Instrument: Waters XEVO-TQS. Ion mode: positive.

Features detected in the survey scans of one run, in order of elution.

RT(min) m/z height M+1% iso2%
12.58 402.035 1.5e7 - -
12.58 516.810 1.3e7 - -
12.58 612.953 1.3e7 - -
12.58 488.069 1.3e7 - -
12.61 488.005 1.4e7 - -
12.63 326.498 1.4e7 - -
12.63 401.971 1.4e7 - -
12.63 687.203 1.4e7 - -
12.65 761.003 1.6e7 - -
12.65 612.889 1.3e7 - -
12.67 537.229 1.5e7 - -
12.68 457.663 1.6e7 - -
12.68 326.561 1.5e7 - -
12.68 325.985 1.4e7 - -
12.72 485.700 1.7e7 - -
12.74 326.305 1.5e7 - -
12.77 761.131 1.5e7 - -
12.77 570.835 1.4e7 - -
12.79 541.902 1.7e7 - -
12.79 268.370 1.5e7 - -
12.79 536.845 1.4e7 - -
12.81 570.003 1.6e7 - -
12.81 542.734 1.5e7 - -
12.81 326.369 1.5e7 - -
12.83 612.569 1.6e7 - -
12.83 268.306 1.6e7 - -
12.83 687.267 1.4e7 - -
12.86 542.670 1.7e7 - -
12.86 402.419 1.6e7 - -
12.90 180.919 1.5e7 - -
12.90 569.939 1.4e7 - -
12.91 388.720 1.4e7 - -
12.91 834.738 1.3e7 - -
12.93 488.005 1.6e7 - -
12.93 488.197 1.4e7 - -
12.95 537.101 1.4e7 - -
12.97 834.482 1.5e7 - -
12.98 687.203 1.5e7 - -
12.98 536.909 1.3e7 - -
13.02 536.717 1.2e7 - -
13.04 326.561 1.4e7 - -
13.05 488.261 1.3e7 - -
13.07 760.939 1.7e7 - -
13.07 761.067 1.3e7 - -
13.09 268.178 1.6e7 - -
13.09 326.113 1.4e7 - -
13.13 326.241 1.7e7 - -
13.16 760.811 1.5e7 - -
13.16 180.855 1.4e7 - -
13.18 570.835 1.4e7 - -
13.23 570.771 1.6e7 - -
13.28 326.433 1.5e7 - -
13.34 239.754 1.4e7 - -
13.35 326.113 1.6e7 - -
13.37 485.700 1.5e7 - -
13.37 488.069 1.4e7 - -
13.44 267.922 1.4e7 - -
13.46 326.177 1.6e7 - -
13.46 488.325 1.2e7 - -
13.50 180.919 1.6e7 - -
13.50 402.035 1.5e7 - -
13.50 835.058 1.3e7 - -
13.51 181.175 1.6e7 - -
13.51 760.875 1.6e7 - -
13.51 268.114 1.6e7 - -
13.51 761.067 1.4e7 - -
13.53 834.546 1.4e7 - -
13.55 268.434 1.4e7 - -
13.58 488.197 1.4e7 - -
13.60 180.727 1.3e7 - -
13.62 834.482 1.6e7 - -
13.62 498.311 1.3e7 - -
13.64 570.835 1.5e7 - -
13.65 181.111 1.5e7 - -
13.69 268.050 1.4e7 - -
13.74 687.203 1.4e7 - -
13.76 761.003 1.5e7 - -
13.76 536.461 1.4e7 - -
13.78 612.505 1.5e7 - -
13.78 488.261 1.4e7 - -
13.78 834.546 1.4e7 - -
13.78 388.720 1.3e7 - -
13.80 268.306 1.5e7 - -
13.80 326.561 1.3e7 - -
13.85 239.754 1.5e7 - -
13.85 362.794 1.4e7 - -
13.85 488.325 1.3e7 - -
13.88 488.069 1.6e7 - -
13.88 570.899 1.4e7 - -
13.88 401.971 1.4e7 - -
13.90 180.855 1.5e7 - -
13.90 488.453 1.4e7 - -
13.90 305.692 1.4e7 - -
13.92 268.434 1.5e7 - -
13.95 760.811 1.5e7 - -
13.97 485.700 1.7e7 - -
13.99 181.175 1.6e7 - -
14.01 180.919 1.5e7 - -
14.01 326.049 1.4e7 - -
14.01 761.067 1.4e7 - -
14.02 326.305 1.6e7 - -
14.04 760.939 1.6e7 - -
14.04 326.498 1.5e7 - -
14.04 401.971 1.4e7 - -
14.08 570.771 1.5e7 - -
14.10 362.794 1.4e7 - -
14.10 305.692 1.4e7 - -
14.10 488.453 1.3e7 - -
14.11 687.203 1.4e7 - -
14.13 834.546 1.4e7 - -
14.15 402.483 1.6e7 - -
14.17 267.986 1.5e7 - -
14.17 460.672 1.4e7 - -
14.18 180.855 1.5e7 - -
14.27 761.131 1.4e7 - -
14.29 401.971 1.2e7 - -
14.31 834.738 1.3e7 - -
14.34 460.608 1.8e7 - -
14.36 181.111 1.7e7 - -
14.36 305.692 1.3e7 - -
14.38 326.433 1.5e7 - -
14.38 326.049 1.4e7 - -
14.38 687.203 1.3e7 - -
14.41 488.261 1.4e7 - -
14.43 326.177 1.6e7 - -
14.50 570.835 1.4e7 - -
14.52 488.453 1.3e7 - -
14.54 457.663 2.0e7 - -
14.54 402.483 1.6e7 - -
14.57 267.986 1.4e7 - -
14.59 834.546 1.5e7 - -
14.59 488.197 1.5e7 - -
14.61 267.922 1.3e7 - -
14.61 305.692 1.3e7 - -
14.66 401.971 1.4e7 - -
14.68 326.498 1.4e7 - -
14.68 761.131 1.3e7 - -
14.70 612.569 1.4e7 - -
14.71 570.835 1.4e7 - -
14.77 485.700 1.4e7 - -
14.77 460.672 1.4e7 - -
14.78 834.546 1.4e7 - -
14.82 402.548 1.4e7 - -
14.84 488.069 1.6e7 - -
14.84 457.663 1.5e7 - -
